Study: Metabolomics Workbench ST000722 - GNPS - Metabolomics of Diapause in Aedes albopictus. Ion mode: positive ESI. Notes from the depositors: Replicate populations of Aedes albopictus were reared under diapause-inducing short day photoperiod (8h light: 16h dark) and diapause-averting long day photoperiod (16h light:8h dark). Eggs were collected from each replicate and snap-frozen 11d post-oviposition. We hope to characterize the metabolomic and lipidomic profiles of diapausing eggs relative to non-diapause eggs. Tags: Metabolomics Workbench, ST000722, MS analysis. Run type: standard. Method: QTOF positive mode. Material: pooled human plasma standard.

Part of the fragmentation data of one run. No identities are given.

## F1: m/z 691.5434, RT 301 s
413.265:999
691.537:519
301.141:307
184.073:132

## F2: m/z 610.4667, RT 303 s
431.388:999
610.475:985
165.090:246
550.320:242
355.073:111
593.469:80
593.529:40
549.317:39
281.056:35
88.111:32

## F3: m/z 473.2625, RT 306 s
59.061:999
417.152:636
413.276:288
413.268:284
417.187:174
301.142:147
456.420:121
413.249:115
417.236:58
88.115:53

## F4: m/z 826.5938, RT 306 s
826.594:999
808.581:487
184.073:117
549.485:61

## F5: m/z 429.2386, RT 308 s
429.240:999
165.091:445
205.122:67
163.116:38
247.160:37
59.064:32
137.099:28

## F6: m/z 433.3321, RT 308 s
433.326:999
149.022:300
289.177:143
85.102:109
71.087:79
275.161:76
293.180:59
141.165:59
416.214:44
57.074:37

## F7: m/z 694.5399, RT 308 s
579.533:999
694.533:377
407.260:37
74.098:35
677.467:33

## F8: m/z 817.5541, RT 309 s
817.553:999
688.391:463
632.333:164
744.465:106
576.270:81
219.174:57
163.111:26
800.537:26

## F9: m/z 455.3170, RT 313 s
455.310:999
414.270:442
438.364:38
59.061:23

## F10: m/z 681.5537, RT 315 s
681.550:999
622.477:296
498.484:148
621.313:115
565.249:28
468.472:24
474.464:15
664.473:13
492.478:13
509.171:13

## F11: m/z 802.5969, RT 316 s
784.585:999
802.595:670
184.073:158

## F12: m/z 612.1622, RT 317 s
281.050:999
355.071:744
612.162:692
297.082:546
223.062:234
595.136:216
207.032:107
373.082:90
299.062:69
267.000:66

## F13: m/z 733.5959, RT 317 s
675.544:999
733.587:537
184.072:322

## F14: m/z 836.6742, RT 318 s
836.669:999
429.371:750
165.091:426
818.598:112
446.398:92
184.072:27

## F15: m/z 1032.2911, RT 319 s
1032.289:999
695.019:72
697.532:59
694.527:22
698.524:16
1029.013:10
514.465:10
699.526:9
697.491:9
412.376:8

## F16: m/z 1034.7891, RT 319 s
697.525:999
1034.793:813
644.293:148
698.535:140
638.453:124
643.298:106
414.267:84
413.265:73
514.458:47
175.121:40

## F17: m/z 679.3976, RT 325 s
184.073:999
185.076:199
59.063:146
621.338:74
677.214:54
677.352:38

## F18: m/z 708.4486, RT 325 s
649.497:999
708.459:819
525.502:471
88.112:350
621.339:171
524.499:110
593.519:102
519.495:86
430.234:69
501.477:66

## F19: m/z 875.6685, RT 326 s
875.666:999
701.560:794
184.074:173

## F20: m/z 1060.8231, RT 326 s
723.541:999
697.527:449
664.467:130
724.540:97
698.524:75
638.435:46
670.455:44
664.508:44
698.563:33
540.474:31

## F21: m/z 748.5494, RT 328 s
748.544:999
301.140:126
184.072:116
302.144:76
470.370:74
469.367:43
576.513:6
607.515:5

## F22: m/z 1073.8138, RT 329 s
723.539:999
1073.818:776
664.471:140
724.543:50
540.468:37
724.571:34

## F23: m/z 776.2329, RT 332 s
776.234:999
371.102:558
355.071:475
445.120:325
429.089:283
741.195:250
503.107:221
281.051:215
341.018:186
297.083:90

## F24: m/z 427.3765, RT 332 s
185.118:999
315.255:464
410.421:265
165.091:252
410.393:151
121.101:123
139.117:110
71.087:32

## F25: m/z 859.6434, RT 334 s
413.265:999
801.580:171
469.358:116
469.329:81
801.526:36
800.535:34
799.529:30

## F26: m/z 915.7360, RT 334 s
469.360:999
915.733:466
711.535:258
469.323:222
828.632:82
828.554:73
447.396:67
525.408:61
720.517:60
810.587:51

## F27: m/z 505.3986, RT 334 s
505.394:999
59.062:158
219.173:138
115.093:27
166.092:24
487.379:21
165.093:16
447.366:13
184.077:13
151.075:12

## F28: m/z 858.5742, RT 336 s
800.568:999
798.512:278
798.468:222
840.606:171
799.518:154
534.973:126
184.072:113
685.062:107
800.505:103
675.538:98

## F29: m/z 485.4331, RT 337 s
485.433:999
59.063:312
467.242:113
59.075:65
165.093:34

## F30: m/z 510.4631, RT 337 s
510.460:999
59.063:230
184.073:72
86.097:38
492.491:36
475.445:35
469.345:26
493.472:18
492.466:18
182.123:16

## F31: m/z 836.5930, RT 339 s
836.601:999
778.535:802
429.373:225
818.608:207
165.090:133
184.073:132
446.406:28

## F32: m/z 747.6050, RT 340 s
747.602:999
689.558:497
184.073:351

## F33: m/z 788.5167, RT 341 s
730.540:999
184.072:370
729.446:211
701.559:150
605.450:115
770.615:100
703.477:46
593.161:35

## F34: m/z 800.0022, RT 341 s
184.073:999
617.461:862
741.445:692
800.006:215
185.078:207
391.290:165
782.541:152
744.446:118
742.544:118
392.284:107

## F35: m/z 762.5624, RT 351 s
762.558:999
184.072:139
621.489:133
577.517:100
704.574:99
703.572:8
185.075:6

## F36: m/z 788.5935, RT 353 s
730.538:999
788.586:864
603.534:335
184.072:205
647.504:64

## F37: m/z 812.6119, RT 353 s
627.535:999
754.538:931
794.603:896
184.073:479
671.508:458
341.307:72
795.546:56
612.543:51
385.279:34

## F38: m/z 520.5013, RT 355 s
264.268:999
282.274:176
503.317:82
502.496:76
502.517:65
184.077:61
502.481:47
503.269:35
250.114:33

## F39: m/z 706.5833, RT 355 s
706.583:999
184.073:290
185.076:136
186.078:111
187.081:16
688.566:15

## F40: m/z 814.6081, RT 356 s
756.554:999
814.607:318
184.073:111

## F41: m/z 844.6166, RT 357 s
844.613:999
757.551:107
264.267:76
827.547:54
784.589:53
520.508:53
756.545:49
786.622:44
502.493:42
184.075:41

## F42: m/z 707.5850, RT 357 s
707.587:999
184.073:165
186.077:115
185.077:87
187.079:30
188.083:8
689.580:8
689.552:5

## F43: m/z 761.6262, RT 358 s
703.574:999
184.073:234
761.621:217

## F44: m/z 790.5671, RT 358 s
790.569:999
703.575:137
184.072:132
649.508:83
369.355:57
778.544:37
605.537:25
732.533:24
404.386:21
607.465:17

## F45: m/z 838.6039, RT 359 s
780.554:999
838.608:226
184.073:104

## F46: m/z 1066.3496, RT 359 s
703.577:999
1066.342:750
725.552:531
704.579:505
726.557:200
184.072:167
666.476:78
726.594:66

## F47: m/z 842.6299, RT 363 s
784.577:999
842.624:338
783.571:126
184.072:89

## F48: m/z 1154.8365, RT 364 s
1154.827:999
725.557:353
804.551:139
802.543:106
666.483:60
828.551:48
726.575:39
778.520:30
804.583:26
803.521:25

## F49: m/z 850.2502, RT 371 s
850.253:999
355.070:412
371.102:348
445.120:225
815.213:215
429.090:176
341.017:115
281.050:107
503.102:76
297.083:43

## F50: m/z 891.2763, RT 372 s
891.279:999
833.589:151
59.062:46
832.575:25
184.072:21
806.562:11
614.537:9
614.587:7

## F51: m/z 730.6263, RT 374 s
184.073:999
185.076:218
712.578:64

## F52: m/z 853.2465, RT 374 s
853.254:999
818.211:152
357.069:111
355.071:99
356.069:92
371.101:83
373.097:66
372.102:64
795.573:63
358.070:52

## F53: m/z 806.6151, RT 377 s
184.073:999
804.000:236
125.000:108
496.340:72
184.857:67
185.065:48
184.963:47
86.098:45
185.168:42
550.329:39

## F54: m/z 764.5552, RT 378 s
623.503:999
579.534:104
184.074:79

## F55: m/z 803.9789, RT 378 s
745.480:999
621.481:776
184.073:530
783.576:453
782.571:401
784.576:193
185.077:63
758.554:59
599.507:45

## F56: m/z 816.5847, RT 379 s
758.569:999
816.596:623
184.073:186

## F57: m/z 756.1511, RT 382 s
184.073:999
185.077:37

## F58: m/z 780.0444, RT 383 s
721.477:999
597.486:859
759.575:641
184.073:502
758.569:440
760.588:184
760.555:119
575.499:93
146.982:86
575.525:48

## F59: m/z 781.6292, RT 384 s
722.479:999
184.073:764
598.485:736
758.573:193
576.509:187
597.488:143
721.474:129
146.982:78

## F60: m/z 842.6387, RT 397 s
784.584:999
842.635:228
184.073:107

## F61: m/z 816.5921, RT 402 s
816.590:999
758.569:290
184.073:175

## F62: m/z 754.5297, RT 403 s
613.520:999
695.520:226
571.529:110
327.290:95
184.073:65

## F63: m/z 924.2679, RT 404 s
924.271:999
371.102:303
355.070:302
429.089:257
445.121:189
889.234:172
341.019:100
281.051:70
503.108:41
519.140:37

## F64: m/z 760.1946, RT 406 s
184.073:999
760.202:177
185.076:171
371.101:87
355.071:69
186.077:54

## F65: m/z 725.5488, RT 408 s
362.277:999
361.273:638
364.261:580
584.509:560
365.265:454
485.285:92
707.510:63
484.279:57
266.283:50
583.511:43

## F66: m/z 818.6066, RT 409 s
818.604:999
760.583:307
184.073:193

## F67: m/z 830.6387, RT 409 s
772.584:999
184.074:265
647.502:83
743.587:53
771.468:36
760.587:34

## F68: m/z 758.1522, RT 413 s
184.073:999
185.076:47

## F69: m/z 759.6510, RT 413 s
184.073:999
185.076:203
757.158:43

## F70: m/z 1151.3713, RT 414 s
782.566:999
760.585:866
184.075:73
783.586:65
761.578:63
783.554:52
723.487:43
761.611:42

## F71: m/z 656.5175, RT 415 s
621.489:999
639.495:664
337.276:590
335.261:177
359.257:129
267.215:120
285.223:115
311.260:64
287.240:60
591.379:50

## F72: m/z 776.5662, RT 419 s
776.561:999
387.288:202
635.537:137
390.277:83
361.272:57
416.292:45
184.073:32
510.293:13
758.553:13

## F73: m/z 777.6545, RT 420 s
184.073:999
636.541:526
388.295:427
387.289:306
390.275:248
391.272:172
362.276:130
417.293:106
359.264:101
391.289:76

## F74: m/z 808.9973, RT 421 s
184.073:999
749.507:462
625.513:385
750.510:115
603.531:110
626.521:72
146.981:60
786.598:44

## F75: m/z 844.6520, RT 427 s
786.601:999
844.650:237
184.073:105

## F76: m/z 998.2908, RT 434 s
998.290:999
371.102:273
355.070:250
429.089:207
445.119:186
963.255:178
503.108:108
341.018:89
281.051:85
519.139:38

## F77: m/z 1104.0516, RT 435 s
534.530:999
552.531:276
1104.050:239
774.625:131
812.637:71
552.561:62
516.501:47
264.275:36
774.572:35

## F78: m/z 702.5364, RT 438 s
702.542:999
339.289:356
364.261:177
561.524:152
313.275:117
390.278:58
311.256:47
392.295:32
184.072:17
684.536:17

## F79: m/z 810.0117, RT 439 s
184.073:999
750.513:40

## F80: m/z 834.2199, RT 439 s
834.218:999
775.518:585
651.531:429
184.073:345
371.101:293
355.070:248
445.121:142
429.093:106
281.051:70
341.018:67

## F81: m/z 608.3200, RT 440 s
608.324:999
573.488:810
313.273:235
591.497:157
335.259:98
337.272:49
261.221:47
280.117:43
311.257:40
281.120:39

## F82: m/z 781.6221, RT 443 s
781.613:999
722.544:216
598.552:117
640.568:29
184.072:12
388.290:7

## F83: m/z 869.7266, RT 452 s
811.665:999
184.073:119

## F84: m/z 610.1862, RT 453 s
610.183:999
575.502:809
355.069:401
339.289:298
311.257:296
313.272:206
337.272:177
281.050:82
221.084:72
266.999:68

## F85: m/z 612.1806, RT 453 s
612.178:999
577.507:195
357.068:194
355.073:112
576.507:68
356.069:66
312.261:49
340.294:48
313.268:44
339.286:40

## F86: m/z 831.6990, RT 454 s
831.695:999
184.073:208
773.621:159
772.630:6

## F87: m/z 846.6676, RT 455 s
788.616:999
184.073:128

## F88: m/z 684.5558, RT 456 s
667.467:999
684.561:719
339.290:382
649.518:334
611.401:182
555.342:122
554.336:100
498.273:78
610.403:71
311.238:60

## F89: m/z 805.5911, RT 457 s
184.073:999
143.154:69
747.608:59
664.579:31

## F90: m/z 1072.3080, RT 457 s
1072.308:999
371.102:422
355.070:366
1037.272:356
445.121:341
429.089:309
503.108:175
281.052:131
341.019:122
519.140:76

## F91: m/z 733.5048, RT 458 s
733.510:999
184.073:108
71.062:63
185.077:18
370.346:7
592.562:7
731.171:6
369.349:5

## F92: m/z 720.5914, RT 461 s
720.584:999
579.532:572
184.074:138
369.356:26

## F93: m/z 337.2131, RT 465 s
59.063:999
337.216:488
279.091:58
147.117:34

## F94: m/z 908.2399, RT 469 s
908.239:999
371.101:187
355.071:170
445.119:142
429.089:89
341.017:56
281.050:50
266.997:23
297.082:20
519.133:19

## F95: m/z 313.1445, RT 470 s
149.023:999
91.055:841
313.148:601
205.089:334
121.027:66
57.076:45

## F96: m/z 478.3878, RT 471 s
88.111:999
478.393:714
396.403:40

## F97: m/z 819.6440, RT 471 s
761.592:999
184.073:465
760.601:405
790.122:111
760.533:107
636.628:89
185.077:58
504.823:47
816.999:40
817.068:40

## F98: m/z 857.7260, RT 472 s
799.665:999
184.073:161

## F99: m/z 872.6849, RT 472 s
814.678:999
184.072:170
813.687:59
814.595:36

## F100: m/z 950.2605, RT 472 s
950.261:999
429.091:43
59.063:35
892.664:31
837.701:30
890.614:15

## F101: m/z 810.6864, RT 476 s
751.581:999
792.668:755
627.588:492
184.073:330
630.619:308
264.268:118
750.577:100
626.586:83
612.609:62
648.635:39

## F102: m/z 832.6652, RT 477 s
832.658:999
774.637:397
184.074:75
773.503:54
649.512:29
559.415:26
803.138:22
575.523:18
185.073:17
535.393:16

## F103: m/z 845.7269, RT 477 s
787.666:999
184.073:171
787.583:37

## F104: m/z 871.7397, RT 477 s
813.685:999
871.733:187
184.073:139

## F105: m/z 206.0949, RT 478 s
150.027:999
149.024:380
171.100:228
171.064:114
164.964:64
131.078:57
189.071:51
171.081:49
164.120:48
153.055:46

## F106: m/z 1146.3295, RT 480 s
1146.326:999
1111.291:340
371.102:308
355.070:275
429.089:273
445.121:256
503.108:123
281.052:93
341.018:92
519.139:62

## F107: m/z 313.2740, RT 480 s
313.273:999
149.023:219
91.055:182
205.086:77
257.248:42
85.103:30
71.087:22
95.089:16
57.077:16
239.245:13

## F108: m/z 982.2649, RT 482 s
982.262:999
371.099:187
355.070:152
445.126:114
341.022:79
281.053:58
519.138:39
922.605:39
429.094:37
297.081:33

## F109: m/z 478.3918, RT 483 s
88.113:999
88.075:54

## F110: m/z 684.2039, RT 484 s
684.204:999
429.090:259
341.019:167
355.071:110
221.084:43
281.051:29
400.983:23
207.031:20
267.000:19
147.066:15

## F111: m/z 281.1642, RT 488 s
151.028:999
150.026:997
149.022:767
281.167:360
207.091:294
206.091:155
122.032:72
205.089:62
121.033:40
123.035:35

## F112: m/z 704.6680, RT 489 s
704.664:999
184.074:197
59.062:77
369.345:55
370.364:47
185.076:41
565.407:28
686.559:20
336.218:15
317.208:12

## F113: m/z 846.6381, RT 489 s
846.640:999
788.638:311
787.563:194
184.073:35
663.574:28
641.592:10

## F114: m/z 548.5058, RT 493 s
548.511:999
475.419:886
419.353:578
149.063:234
167.072:150
107.048:120
163.116:78
531.473:43

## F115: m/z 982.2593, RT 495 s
982.258:999
371.101:176
355.070:154
445.120:125
429.088:85
341.016:43
281.051:39
519.141:27
503.109:16
297.080:16

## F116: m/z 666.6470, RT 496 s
666.639:999
631.563:261
648.628:109
311.295:100
369.338:81
337.275:28
59.062:19
630.619:13
264.272:12
649.582:12

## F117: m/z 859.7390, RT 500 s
801.681:999
184.072:146
824.665:41

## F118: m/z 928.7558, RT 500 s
928.753:999
893.720:220
613.477:136
599.503:82
769.595:68
611.465:58
875.714:51
615.493:30
893.764:29
491.371:27
